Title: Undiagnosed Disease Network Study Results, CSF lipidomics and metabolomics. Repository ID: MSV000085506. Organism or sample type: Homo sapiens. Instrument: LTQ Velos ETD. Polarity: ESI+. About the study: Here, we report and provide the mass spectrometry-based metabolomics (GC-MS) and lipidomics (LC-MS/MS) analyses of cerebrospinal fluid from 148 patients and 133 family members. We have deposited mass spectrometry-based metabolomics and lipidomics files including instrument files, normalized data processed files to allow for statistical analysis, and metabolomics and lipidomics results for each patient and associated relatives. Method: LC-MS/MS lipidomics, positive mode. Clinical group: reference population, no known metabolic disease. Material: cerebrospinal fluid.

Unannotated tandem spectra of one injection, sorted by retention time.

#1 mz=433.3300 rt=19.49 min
{85.1132, 42} {99.0934, 20} {127.1002, 68} {141.1250, 83} {148.9958, 22} {261.0799, 2} {273.3106, 2} {275.1437, 86} {283.0513, 2} {289.0771, 100} {293.1210, 23} {307.0952, 19} {319.0068, 2} {320.8424, 11} {322.8755, 7} {345.0578, 3} {347.9610, 3} {359.1901, 2} {373.1074, 7} {375.1049, 7} {377.1672, 3} {387.2943, 2} {389.2982, 2} {397.3642, 4} {398.2010, 3} {415.1875, 25} {416.2185, 22} {417.0109, 2} {424.7033, 3}

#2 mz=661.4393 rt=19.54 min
{493.2519, 24} {549.3146, 86} {605.3775, 100} {661.4396, 48}

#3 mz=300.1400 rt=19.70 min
{123.0789, 3} {224.1086, 5} {225.1879, 3} {228.1377, 4} {240.1724, 16} {241.1362, 7} {242.1743, 7} {244.9818, 3} {248.1884, 3} {254.1039, 5} {255.1480, 6} {258.2352, 6} {265.1660, 6} {268.2506, 3} {282.1335, 36} {283.1940, 100}

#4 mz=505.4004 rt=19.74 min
{175.0959, 3} {251.9880, 3} {297.1350, 3} {317.1390, 4} {322.8562, 4} {331.2852, 3} {333.0936, 4} {341.0264, 4} {362.3736, 6} {371.1247, 4} {375.1315, 4} {385.2225, 3} {391.2599, 3} {402.9228, 5} {405.2531, 4} {410.3209, 3} {415.1934, 3} {420.1582, 4} {421.0206, 6} {423.1120, 4} {431.4514, 4} {445.0557, 23} {446.0320, 5} {447.2091, 8} {448.1609, 3} {459.2374, 4} {461.5057, 5} {462.5411, 4} {469.6854, 7} {470.2997, 4} {477.1132, 3} {487.4552, 46} {488.4083, 21} {496.9954, 100} {499.6097, 7} {505.3939, 64}

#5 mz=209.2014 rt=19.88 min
{100.1220, 17} {113.0372, 4} {121.0582, 3} {124.1210, 6} {125.0583, 2} {135.1043, 6} {139.1567, 27} {149.0610, 74} {151.1831, 9} {152.1285, 25} {153.1155, 9} {166.1722, 6} {167.0367, 41} {182.1878, 59} {191.0398, 100} {192.2224, 10}

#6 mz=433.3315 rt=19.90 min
{85.1014, 38} {99.0836, 18} {123.1330, 2} {127.0950, 63} {141.0721, 79} {149.0450, 22} {247.1520, 2} {275.0843, 100} {288.2373, 8} {289.1318, 88} {293.1422, 24} {301.1718, 2} {307.1678, 24} {319.1604, 3} {321.0057, 12} {322.8743, 6} {373.0565, 4} {375.2599, 6} {392.2393, 2} {397.2509, 4} {398.1703, 3} {414.6639, 3} {415.2991, 16} {416.2000, 21} {424.8044, 5}

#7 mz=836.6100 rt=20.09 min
{183.9944, 100} {185.0189, 19} {186.0171, 7} {478.3008, 12} {479.3297, 10} {579.2323, 8} {580.2608, 15}

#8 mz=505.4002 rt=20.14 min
{151.0665, 8} {152.1134, 7} {253.0833, 3} {267.0745, 2} {280.9745, 6} {286.0568, 3} {290.1033, 2} {309.0212, 5} {315.2693, 3} {319.2272, 14} {320.2099, 12} {351.3011, 4} {365.2151, 5} {380.0669, 3} {385.3464, 4} {392.9095, 3} {401.1883, 3} {405.4634, 3} {417.3039, 3} {421.1388, 3} {428.2529, 3} {431.3237, 9} {443.3832, 3} {445.3335, 4} {446.4390, 14} {447.2141, 15} {449.3184, 5} {461.1736, 3} {464.9018, 3} {469.3888, 3} {470.4225, 3} {475.5565, 4} {487.4447, 23} {488.3189, 24} {497.0657, 100} {499.6953, 4}

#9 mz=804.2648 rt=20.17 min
{237.0788, 17} {311.1133, 2} {533.1178, 2} {754.6179, 12} {755.2793, 100}

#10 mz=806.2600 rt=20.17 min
{163.0611, 4} {223.0640, 3} {237.0800, 100} {238.0805, 28} {239.0765, 27} {311.0984, 6} {312.0997, 3} {313.0970, 3}

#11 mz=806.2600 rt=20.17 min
{237.0273, 10} {238.0414, 3} {239.0582, 4} {756.3510, 10} {757.2140, 100}

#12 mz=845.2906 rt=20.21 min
{266.0837, 7} {281.3532, 9} {309.1796, 17} {310.2478, 7} {339.0766, 4} {478.3123, 48} {479.3311, 6} {480.2884, 8} {487.1644, 4} {501.2339, 4} {504.4001, 100} {505.3694, 11} {546.3972, 4} {550.3648, 6} {562.3174, 4} {587.4684, 7} {588.3417, 25} {589.4547, 12} {670.5620, 5} {694.0349, 7} {760.6971, 42} {761.9383, 9} {774.6672, 17} {782.5526, 14} {784.5339, 92} {785.5574, 56} {786.6263, 13} {787.5428, 5} {798.5294, 17} {799.5732, 8} {802.5212, 7} {809.1227, 9} {815.4518, 11} {826.8879, 11} {827.5480, 11} {832.4900, 5}

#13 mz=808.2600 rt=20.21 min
{146.9826, 4} {163.0610, 4} {184.0750, 2} {223.0645, 3} {237.0799, 100} {238.0804, 43} {239.0764, 70} {240.0779, 11} {241.0728, 7} {264.2676, 2} {311.0978, 3} {312.1012, 3} {313.0960, 5} {577.5244, 2}

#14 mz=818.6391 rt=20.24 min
{184.1486, 3} {478.4371, 4} {504.3778, 15} {690.6687, 2} {759.6553, 8} {760.6243, 100} {761.8289, 2} {782.7169, 8} {783.6774, 4} {799.7252, 3} {801.0268, 3} {801.7558, 7}

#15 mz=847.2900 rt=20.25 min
{300.1040, 11} {390.7100, 14} {478.5568, 27} {479.3622, 26} {504.4741, 56} {505.3851, 22} {506.6795, 10} {521.4396, 18} {522.3217, 10} {549.3987, 22} {558.2337, 13} {568.3925, 11} {577.3871, 14} {578.6630, 21} {590.5524, 25} {591.4065, 13} {632.9929, 19} {639.7937, 11} {659.2422, 15} {685.6837, 11} {717.6267, 11} {718.5354, 12} {760.8053, 18} {762.7429, 39} {775.7884, 41} {780.1446, 18} {782.6550, 46} {783.7770, 15} {787.5997, 100} {788.7050, 14} {789.6212, 21} {798.6548, 11} {811.7686, 11} {817.0541, 20} {829.7696, 27} {835.2526, 26}

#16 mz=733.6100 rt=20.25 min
{184.0737, 100} {185.0773, 27} {186.0780, 10}

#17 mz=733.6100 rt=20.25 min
{184.0809, 100} {185.0321, 28} {186.0389, 9} {714.5818, 4} {715.6185, 14}

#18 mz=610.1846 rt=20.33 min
{147.0660, 5} {149.0453, 14} {221.0849, 33} {239.0957, 8} {266.9998, 13} {281.0520, 21} {285.0105, 22} {299.0624, 13} {326.9665, 3} {344.9774, 3} {355.0707, 100} {400.9856, 16} {415.0378, 11} {418.9965, 4} {489.0569, 2}

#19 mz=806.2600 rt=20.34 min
{184.0740, 13} {223.0643, 3} {237.0799, 100} {238.0805, 26} {239.0766, 26} {264.2691, 8} {311.0978, 4} {312.0980, 2} {313.0951, 3}

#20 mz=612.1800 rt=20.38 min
{147.0657, 9} {149.0452, 22} {151.0417, 4} {221.0847, 38} {222.0856, 10} {223.0816, 17} {239.0955, 8} {240.0953, 2} {241.0915, 4} {267.0001, 11} {267.9997, 5} {268.9965, 8} {281.0520, 18} {282.0518, 8} {283.0489, 15} {285.0105, 19} {286.0105, 9} {287.0076, 16} {299.0623, 10} {300.0630, 5} {301.0595, 9} {328.9642, 3} {344.9760, 3} {346.9751, 4} {355.0704, 66} {356.0713, 39} {357.0684, 100} {400.9847, 7} {401.9861, 5} {402.9834, 23} {415.0361, 4} {416.0378, 3} {417.0360, 12} {420.9943, 4} {491.0520, 3}

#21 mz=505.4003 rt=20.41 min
{115.9968, 23} {137.9500, 24} {141.1296, 23} {151.0968, 100} {206.0933, 21} {295.9343, 24} {383.2917, 21} {446.2776, 79} {461.0510, 25}

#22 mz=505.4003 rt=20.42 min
{137.1017, 4} {151.0854, 20} {152.1223, 5} {279.1883, 3} {283.1235, 2} {299.1641, 3} {319.2647, 13} {320.3205, 8} {364.2942, 10} {378.0631, 2} {401.3895, 2} {408.8751, 2} {413.3104, 2} {417.1009, 4} {421.3083, 5} {426.8838, 3} {428.2557, 5} {444.1263, 2} {445.2409, 9} {446.2509, 9} {447.3745, 15} {449.4235, 3} {461.3096, 5} {469.1936, 5} {470.1469, 4} {473.5775, 3} {475.4870, 3} {477.5086, 2} {487.4080, 35} {488.4541, 27} {496.9734, 100}

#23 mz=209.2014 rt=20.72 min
{113.1193, 3} {124.1611, 9} {133.0944, 3} {135.1159, 3} {137.1797, 3} {139.0929, 31} {147.0659, 2} {149.0119, 75} {151.1342, 5} {152.1465, 17} {153.1045, 12} {163.0560, 4} {166.1425, 14} {167.0359, 46} {168.0435, 3} {181.2083, 6} {182.1659, 65} {191.0679, 100} {192.2001, 18}

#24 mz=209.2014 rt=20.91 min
{123.1284, 5} {124.1403, 8} {135.1252, 3} {137.1607, 3} {149.0460, 81} {151.1455, 6} {167.1644, 46} {168.0941, 4} {173.1981, 3} {181.1853, 3} {182.1970, 69} {191.1479, 100} {192.1961, 17}

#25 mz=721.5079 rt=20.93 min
{184.0128, 6} {227.1881, 2} {283.2047, 5} {289.0089, 3} {405.3376, 3} {442.9871, 2} {455.0496, 2} {461.5040, 2} {529.3535, 2} {537.5158, 2} {549.3544, 2} {571.1880, 2} {574.7791, 4} {591.3111, 5} {597.4484, 7} {601.4080, 3} {603.2339, 2} {605.2751, 3} {609.3289, 3} {633.1597, 3} {636.0076, 8} {637.0565, 7} {647.2905, 2} {661.3801, 7} {663.4578, 20} {664.3602, 3} {665.3401, 3} {676.2823, 3} {677.6425, 2} {681.6836, 2} {684.9913, 3} {685.7293, 3} {686.4119, 2} {703.3730, 24} {704.4072, 11} {721.4978, 100}

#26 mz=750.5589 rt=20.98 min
{184.0737, 100} {185.0771, 19} {186.0781, 6} {526.4150, 2} {551.3302, 4} {586.0942, 2} {606.3675, 2}

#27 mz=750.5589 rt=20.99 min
{184.0906, 100} {184.9421, 19} {186.1116, 9} {205.1831, 2} {359.1703, 4} {385.3375, 3} {390.4239, 10} {392.2258, 5} {447.2978, 3} {493.6008, 2} {496.4720, 8} {499.3033, 3} {510.4414, 3} {526.9581, 2} {552.4141, 3} {607.7476, 3} {609.7171, 2} {625.5840, 13} {626.6649, 18} {652.8263, 3} {663.5277, 49} {664.6346, 4} {665.5073, 3} {667.1296, 3} {687.2667, 4} {689.8943, 2} {690.7586, 3} {691.8424, 3} {692.6544, 3} {707.6517, 3} {715.4010, 4} {732.5861, 15} {733.5416, 3} {744.4510, 2}

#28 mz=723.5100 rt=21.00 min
{599.5504, 9} {607.4363, 4} {608.4149, 6} {625.4777, 2} {663.4009, 55} {664.4525, 100} {665.6578, 4} {704.5258, 3} {705.4489, 27} {706.5565, 26}

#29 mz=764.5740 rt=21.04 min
{102.1278, 100} {184.0732, 4} {495.2476, 2} {746.4163, 2}

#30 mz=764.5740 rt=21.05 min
{184.1187, 28} {262.2489, 9} {263.2592, 11} {378.3242, 100} {387.4122, 39} {404.2468, 26} {477.4199, 10} {493.4188, 25} {500.6044, 12} {510.5083, 9} {583.6180, 42} {584.7425, 26} {601.6679, 12} {623.6170, 11} {632.9445, 8} {645.3146, 9} {663.5631, 71} {664.6072, 20} {672.1298, 13} {676.8715, 21} {679.0851, 32} {682.2278, 12} {701.8021, 10} {704.3960, 30} {706.0161, 24} {708.6089, 12} {711.8416, 10} {726.7533, 12} {728.6383, 38} {729.6860, 19} {745.8329, 49} {746.5887, 100} {747.5840, 71} {748.6190, 44} {752.9649, 9}
